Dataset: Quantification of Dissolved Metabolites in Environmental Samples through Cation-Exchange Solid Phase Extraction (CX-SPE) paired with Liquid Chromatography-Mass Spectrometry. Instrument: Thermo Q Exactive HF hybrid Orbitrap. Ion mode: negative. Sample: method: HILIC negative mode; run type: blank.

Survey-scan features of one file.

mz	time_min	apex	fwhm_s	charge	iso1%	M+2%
176.082	18.38	8.2e4	11	-	-	-
234.100	18.38	4.1e4	10	-	-	-
93.008	18.40	2.9e5	45	-	-	-
119.024	18.40	2.1e5	53	-	-	-
61.115	18.40	1.0e5	15	-	-	-
328.880	18.41	3.9e4	19	-	-	-
110.071	18.43	4.0e4	57	-	-	-
100.039	18.53	1.5e5	91	-	-	-
178.933	18.53	4.3e4	38	-	-	-
96.976	18.56	3.2e5	14	-	-	-
61.027	18.56	7.8e4	34	-	-	-
61.005	18.56	4.0e4	7	-	-	-
286.891	18.56	3.8e4	24	-	-	-
101.060	18.58	1.4e5	16	-	-	-
61.017	18.63	9.6e4	17	-	-	-
114.935	18.68	7.7e4	7	-	-	-
347.886	18.68	3.7e4	11	-	-	-
253.085	18.71	4.6e4	23	-	-	-
84.990	18.74	4.9e4	44	-	-	-
192.077	18.74	4.7e4	57	-	-	-
160.070	18.74	4.3e4	20	-	-	-
92.013	18.74	3.7e4	16	-	-	-
111.008	18.74	3.7e4	18	-	-	-
231.088	18.74	3.7e4	17	-	-	-
129.045	18.74	3.5e4	9	-	-	-
89.013	18.76	1.6e5	27	-	-	-
117.020	18.76	9.2e4	15	-	-	-
196.062	18.76	9.1e4	21	-	-	-
199.062	18.76	8.2e4	18	-	-	-
204.913	18.76	7.6e4	133	-	-	-
257.116	18.76	4.9e4	78	-	-	-
119.048	18.76	4.2e4	47	-	-	-
259.095	18.76	4.0e4	7	-	-	-
252.101	18.76	3.9e4	14	-	-	-
112.014	18.76	3.8e4	29	-	-	-
131.061	18.76	3.6e4	22	-	-	-
271.095	18.76	3.6e4	24	-	-	-
115.075	18.77	1.4e5	758	-	-	-
61.036	18.77	6.8e4	14	-	-	-
114.935	18.77	6.7e4	14	-	-	-
377.983	18.77	4.1e4	7	-	-	-
251.105	18.77	3.6e4	11	-	-	-
157.011	18.79	7.3e4	26	-	-	-
119.043	18.79	4.5e4	80	-	-	-
139.062	18.79	4.2e4	12	-	-	-
164.057	18.79	3.8e4	21	-	-	-
138.987	18.79	3.6e4	13	-	-	-
212.017	18.82	6.7e4	33	-	-	-
197.083	18.82	6.0e4	10	-	-	-
187.073	18.82	4.5e4	30	-	-	-
211.062	18.82	4.4e4	50	-	-	-
187.081	18.82	4.2e4	21	-	-	-
144.019	18.82	4.1e4	17	-	-	-
137.071	18.82	4.1e4	60	-	-	-
178.073	18.82	3.8e4	44	-	-	-
163.051	18.82	3.6e4	21	-	-	-
108.032	18.82	3.6e4	28	-	-	-
221.068	18.82	3.6e4	33	-	-	-
146.071	18.84	2.3e5	28	-	-	-
144.056	18.84	2.1e5	103	-	-	-
111.019	18.84	1.9e5	95	-	-	-
138.030	18.84	1.3e5	70	-	-	-
126.019	18.84	5.6e4	10	-	-	-
93.028	18.84	4.1e4	39	-	-	-
124.059	18.84	3.8e4	32	-	-	-
61.115	18.86	1.1e5	11	-	-	-
132.867	18.86	8.8e4	15	-	-	-
227.105	18.86	5.8e4	36	-	-	-
99.925	18.86	4.2e4	27	-	-	-
192.088	18.86	3.7e4	12	-	-	-
212.019	18.92	7.0e4	27	-	-	-
61.027	18.92	6.4e4	19	-	-	-
146.046	18.97	5.4e4	9	-	-	-
201.089	18.97	5.0e4	19	-	-	-
251.105	18.97	4.4e4	13	-	-	-
157.086	18.97	3.9e4	67	-	-	-
163.051	18.97	3.6e4	19	-	-	-
78.958	18.97	3.6e4	108	-	-	-
107.060	19.00	3.9e4	10	-	-	-
212.876	19.04	5.0e4	56	-	-	-
227.093	19.04	4.5e4	17	-	-	-
139.014	19.04	3.6e4	32	-	-	-
350.870	19.05	6.1e4	30	-	-	-
255.100	19.07	7.8e4	64	-	-	-
212.133	19.07	7.2e4	38	-	-	-
66.017	19.07	4.4e4	11	-	-	-
377.983	19.10	3.9e4	29	-	-	-
174.954	19.12	7.4e4	182	-	-	-
61.017	19.15	1.6e5	7	-	-	-
61.115	19.15	1.3e5	18	-	-	-
312.012	19.18	5.1e4	32	-	-	-
139.062	19.18	4.2e4	7	-	-	-
188.939	19.23	3.1e5	382	-	-	-
112.039	19.23	7.9e4	10	-	-	-
114.935	19.25	7.4e4	8	-	-	-
61.036	19.25	5.5e4	21	-	-	-
61.004	19.27	5.1e4	22	-	-	-
61.027	19.28	6.4e4	35	-	-	-
212.131	19.30	6.5e4	14	-	-	-
152.046	19.31	1.9e5	72	-	-	-
104.024	19.31	1.1e5	32	-	-	-
117.020	19.31	1.0e5	31	-	-	-
109.003	19.31	4.6e4	29	-	-	-
137.071	19.31	4.1e4	37	-	-	-
124.014	19.31	3.9e4	16	-	-	-
108.027	19.31	3.6e4	19	-	-	-
61.998	19.33	7.8e4	110	-	-	-
173.035	19.33	5.4e4	42	-	-	-
84.044	19.33	5.2e4	37	-	-	-
93.017	19.35	4.7e4	26	-	-	-
125.054	19.35	4.2e4	15	-	-	-
165.066	19.35	4.1e4	21	-	-	-
195.067	19.35	3.8e4	23	-	-	-
256.085	19.35	3.6e4	8	-	-	-
159.011	19.36	4.0e4	24	-	-	-
212.017	19.38	6.8e4	31	-	-	-
112.051	19.38	5.1e4	40	-	-	-
138.941	19.38	3.9e4	51	-	-	-
94.040	19.40	7.9e4	32	-	-	-
117.045	19.40	7.4e4	20	-	-	-
188.094	19.40	6.2e4	18	-	-	-
152.082	19.40	4.8e4	33	-	-	-
258.100	19.40	4.2e4	8	-	-	-
112.014	19.40	3.9e4	14	-	-	-
93.020	19.40	3.6e4	19	-	-	-
61.002	19.46	6.8e4	16	-	-	-
190.081	19.46	4.2e4	89	-	-	-
61.115	19.48	1.1e5	7	-	-	-
141.000	19.51	1.4e5	60	-	-	-
212.133	19.53	5.9e4	12	-	-	-
227.092	19.53	5.0e4	13	-	-	-
124.059	19.53	4.2e4	31	-	-	-
339.200	19.56	3.7e4	22	-	-	-
377.984	19.56	3.6e4	8	-	-	-
232.925	19.58	1.0e5	168	-	-	-
125.071	19.58	6.1e4	19	-	-	-
124.039	19.58	4.7e4	30	-	-	-
114.935	19.59	8.3e4	20	-	-	-
204.989	19.59	8.1e4	20	-	-	-
160.051	19.61	3.1e5	157	-	-	-
172.062	19.61	2.6e5	143	-	-	-
198.078	19.61	2.3e5	201	-	-	-
113.035	19.61	2.0e5	74	-	-	-
123.019	19.61	1.6e5	85	-	-	-
117.020	19.61	1.3e5	5	-	-	-
172.051	19.61	1.2e5	6	-	-	-
200.094	19.61	1.2e5	111	-	-	-
158.072	19.61	1.0e5	15	-	-	-
242.105	19.61	8.1e4	14	-	-	-
240.089	19.61	7.8e4	7	-	-	-
246.100	19.61	6.7e4	12	-	-	-
192.077	19.61	6.6e4	21	-	-	-
182.047	19.61	6.6e4	18	-	-	-
172.070	19.61	6.5e4	26	-	-	-
157.011	19.61	6.2e4	33	-	-	-
153.066	19.61	5.7e4	137	-	-	-
234.100	19.61	5.6e4	81	-	-	-
221.068	19.61	5.0e4	86	-	-	-
144.019	19.61	4.9e4	52	-	-	-
146.046	19.61	4.7e4	34	-	-	-
231.088	19.61	4.4e4	60	-	-	-
269.116	19.61	4.0e4	63	-	-	-
170.072	19.61	4.0e4	26	-	-	-
85.003	19.61	3.8e4	21	-	-	-
229.073	19.61	3.7e4	13	-	-	-
171.030	19.61	3.7e4	8	-	-	-
197.058	19.61	3.6e4	6	-	-	-
149.082	19.61	3.5e4	31	-	-	-
177.078	19.63	3.2e5	177	-	-	-
217.073	19.63	8.0e4	11	-	-	-
94.040	19.63	5.7e4	20	-	-	-
224.094	19.63	4.7e4	24	-	-	-
136.014	19.63	4.5e4	26	-	-	-
109.003	19.63	4.1e4	19	-	-	-
188.046	19.63	4.1e4	35	-	-	-
139.014	19.63	3.9e4	30	-	-	-
100.003	19.64	7.2e4	89	-	-	-
186.067	19.64	4.3e4	50	-	-	-
187.081	19.64	3.7e4	5	-	-	-
61.017	19.67	4.5e4	5	-	-	-
128.045	19.67	3.8e4	38	-	-	-
119.946	19.67	3.6e4	41	-	-	-
61.115	19.69	1.3e5	10	-	-	-
347.886	19.69	4.4e4	5	-	-	-
61.036	19.71	5.2e4	19	-	-	-
164.057	19.71	3.8e4	30	-	-	-
123.067	19.72	4.4e4	55	-	-	-
161.083	19.74	1.3e5	18	-	-	-
253.084	19.74	4.8e4	54	-	-	-
259.095	19.74	4.3e4	70	-	-	-
181.051	19.74	4.1e4	79	-	-	-
251.105	19.74	4.0e4	44	-	-	-
188.082	19.74	3.8e4	13	-	-	-
110.071	19.74	3.8e4	68	-	-	-
108.032	19.77	5.7e4	24	-	-	-
129.045	19.77	4.9e4	17	-	-	-
282.111	19.77	4.5e4	8	-	-	-
188.065	19.77	3.9e4	16	-	-	-
134.054	19.77	3.8e4	41	-	-	-
83.032	19.77	3.7e4	25	-	-	-
